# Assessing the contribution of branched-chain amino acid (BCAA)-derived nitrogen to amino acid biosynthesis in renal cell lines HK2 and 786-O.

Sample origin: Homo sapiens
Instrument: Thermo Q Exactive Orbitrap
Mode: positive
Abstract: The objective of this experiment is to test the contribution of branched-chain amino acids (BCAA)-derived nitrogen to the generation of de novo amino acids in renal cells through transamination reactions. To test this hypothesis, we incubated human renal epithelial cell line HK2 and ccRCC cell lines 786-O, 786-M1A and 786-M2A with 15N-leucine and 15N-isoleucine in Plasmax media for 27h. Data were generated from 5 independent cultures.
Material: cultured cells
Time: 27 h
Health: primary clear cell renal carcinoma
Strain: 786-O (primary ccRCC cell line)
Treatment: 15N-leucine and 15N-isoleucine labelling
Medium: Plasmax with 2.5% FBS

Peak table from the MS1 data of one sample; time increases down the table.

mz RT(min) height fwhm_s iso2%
432.589 9.07 8.8e4 14 -
363.062 9.07 8.6e4 13 -
126.037 9.09 1.6e5 13 -
112.050 9.09 9.8e4 17 -
196.063 9.09 9.4e4 10 -
156.101 9.09 9.2e4 14 -
333.188 9.09 9.2e4 19 -
230.139 9.09 8.3e4 10 -
294.999 9.11 2.5e5 27 -
232.190 9.11 2.4e5 111 -
126.018 9.11 1.9e5 10 -
441.996 9.13 2.0e5 25 -
257.149 9.13 1.8e5 107 -
251.175 9.13 1.7e5 105 -
212.110 9.13 1.3e5 10 -
151.111 9.13 1.2e5 10 -
109.101 9.13 1.1e5 98 -
462.145 9.13 8.3e4 19 -
245.149 9.15 1.1e5 78 -
86.060 9.18 1.0e6 67 -
88.075 9.18 8.5e5 29 -
157.170 9.18 7.8e5 125 -
316.981 9.18 2.7e5 18 -
101.115 9.18 1.9e5 104 -
105.953 9.18 1.7e5 81 -
463.977 9.18 1.6e5 12 -
160.096 9.18 1.3e5 45 -
173.092 9.18 1.2e5 13 -
103.086 9.18 1.0e5 88 -
610.973 9.18 8.5e4 9 -
180.044 9.20 2.8e5 89 -
211.012 9.20 1.5e5 28 -
116.107 9.20 1.3e5 95 -
212.062 9.20 1.2e5 9 -
528.069 9.20 1.0e5 9 -
275.949 9.20 9.5e4 8 -
245.185 9.20 8.2e4 48 -
209.978 9.22 1.8e5 12 -
200.200 9.22 9.3e4 22 -
546.181 9.22 9.2e4 9 -
